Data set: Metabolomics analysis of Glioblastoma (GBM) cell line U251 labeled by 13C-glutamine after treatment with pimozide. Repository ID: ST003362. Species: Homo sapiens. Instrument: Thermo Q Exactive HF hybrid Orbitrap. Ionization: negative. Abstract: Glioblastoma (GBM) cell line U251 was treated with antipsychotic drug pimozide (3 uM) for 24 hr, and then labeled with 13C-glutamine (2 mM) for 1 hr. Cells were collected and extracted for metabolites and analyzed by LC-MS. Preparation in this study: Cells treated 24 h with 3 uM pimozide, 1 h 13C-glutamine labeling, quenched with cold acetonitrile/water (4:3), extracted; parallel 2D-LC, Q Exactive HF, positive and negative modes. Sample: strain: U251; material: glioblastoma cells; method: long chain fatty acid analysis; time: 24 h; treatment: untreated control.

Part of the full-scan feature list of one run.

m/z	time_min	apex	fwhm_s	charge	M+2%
337.238	10.52	1.0e5	4	-	-
197.155	10.53	1.1e5	4	-	-
474.381	10.53	1.2e5	3	1	-
460.365	10.53	1.8e5	3	1	-
518.250	10.53	6.8e4	4	-	-
299.223	10.53	1.8e5	3	-	-
423.298	10.53	1.2e5	3	-	-
395.329	10.54	1.1e5	3	1	-
437.313	10.54	1.1e5	3	-	-
241.181	10.54	2.4e5	4	1	-
504.391	10.54	1.0e5	3	1	-
590.347	10.55	1.4e5	3	-	-
518.407	10.55	7.2e4	3	-	-
489.302	10.55	1.8e5	3	1	-
248.164	10.55	1.2e5	4	-	-
514.294	10.55	8.9e4	3	1	-
604.363	10.55	8.2e4	3	-	-
666.362	10.55	9.0e4	2	1	52
693.384	10.55	7.8e4	2	1	-
279.233	10.56	1.8e5	4	1	-
482.349	10.56	1.2e5	3	1	-
699.382	10.56	8.0e4	3	-	-
481.365	10.56	5.9e4	3	-	-
468.333	10.56	2.2e5	3	1	-
712.393	10.56	9.8e4	3	-	-
607.288	10.56	8.6e4	3	-	-
594.283	10.56	5.6e4	3	-	-
563.779	10.56	1.7e5	3	2	-
698.377	10.56	9.6e4	3	-	-
608.296	10.56	6.4e4	3	-	-
730.315	10.56	1.6e5	3	1	-
713.399	10.56	8.4e4	3	-	-
600.390	10.57	1.6e5	3	1	-
635.406	10.57	9.6e4	3	-	-
578.348	10.57	2.5e5	4	1	-
565.334	10.57	1.1e5	4	-	-
370.260	10.57	1.3e5	3	-	-
614.406	10.57	1.0e5	2	1	-
492.318	10.57	5.7e4	2	-	-
686.398	10.57	5.6e4	3	-	-
538.293	10.57	8.7e4	2	-	-
615.056	10.58	5.5e4	2	-	-
384.276	10.58	7.1e4	3	-	-
671.389	10.58	6.7e4	2	-	-
286.944	10.58	8.9e4	3	-	-
685.405	10.58	7.4e4	3	-	-
669.012	10.58	6.1e4	6	-	-
288.941	10.59	8.1e4	3	-	-
267.197	10.59	1.9e5	4	1	-
449.136	10.59	6.2e4	6	-	-
416.338	10.59	6.1e4	3	-	-
275.166	10.59	2.6e5	23	1	-
421.282	10.59	1.1e5	3	1	-
435.297	10.59	9.6e4	3	-	-
636.391	10.60	3.2e5	2	1	10
637.004	10.60	6.2e4	1	-	-
280.167	10.60	6.1e4	5	-	-
374.140	10.61	2.8e5	4	-	-
379.157	10.61	6.9e4	6	-	-
628.364	10.61	1.7e5	3	1	-
614.349	10.61	2.4e5	3	1	-
375.143	10.62	6.8e4	3	-	-
637.006	10.63	6.7e4	1	-	-
520.267	10.63	3.1e5	3	1	-
313.164	10.63	9.6e4	8	-	-
285.244	10.63	8.4e4	4	-	-
263.166	10.63	6.8e4	4	-	-
534.282	10.63	1.9e5	3	-	-
552.204	10.63	1.6e5	3	1	-
505.259	10.63	6.8e4	4	-	-
648.390	10.63	5.6e4	3	-	-
502.294	10.63	2.2e5	3	-	-
613.029	10.63	5.8e4	5	-	-
612.390	10.64	8.0e4	2	-	-
503.297	10.64	7.1e4	3	-	-
598.374	10.65	1.1e5	3	1	-
323.221	10.65	7.4e4	3	-	-
317.089	10.65	2.5e5	4	1	-
549.328	10.65	2.7e5	3	1	-
535.314	10.66	2.8e5	2	1	-
410.347	10.66	1.4e5	3	-	-
345.187	10.66	7.3e4	3	-	-
549.014	10.66	6.9e4	18	-	-
197.155	10.66	2.7e5	3	1	-
270.207	10.66	5.8e4	3	-	-
567.381	10.66	2.3e5	2	1	-
553.365	10.67	3.1e5	2	-	-
361.225	10.67	5.7e4	3	-	-
552.333	10.67	1.2e5	3	-	-
360.222	10.67	2.6e5	5	-	-
566.347	10.67	9.3e4	3	-	-
669.013	10.68	6.4e4	5	-	-
750.424	10.69	5.7e4	2	-	-
615.049	10.69	6.1e4	23	-	-
497.249	10.69	6.9e4	1	-	-
604.363	10.69	1.1e5	3	1	-
633.040	10.69	8.8e4	61	-	-
196.025	10.69	7.2e4	6	-	-
772.517	10.69	6.4e4	2	-	-
636.350	10.70	3.1e5	3	1	-
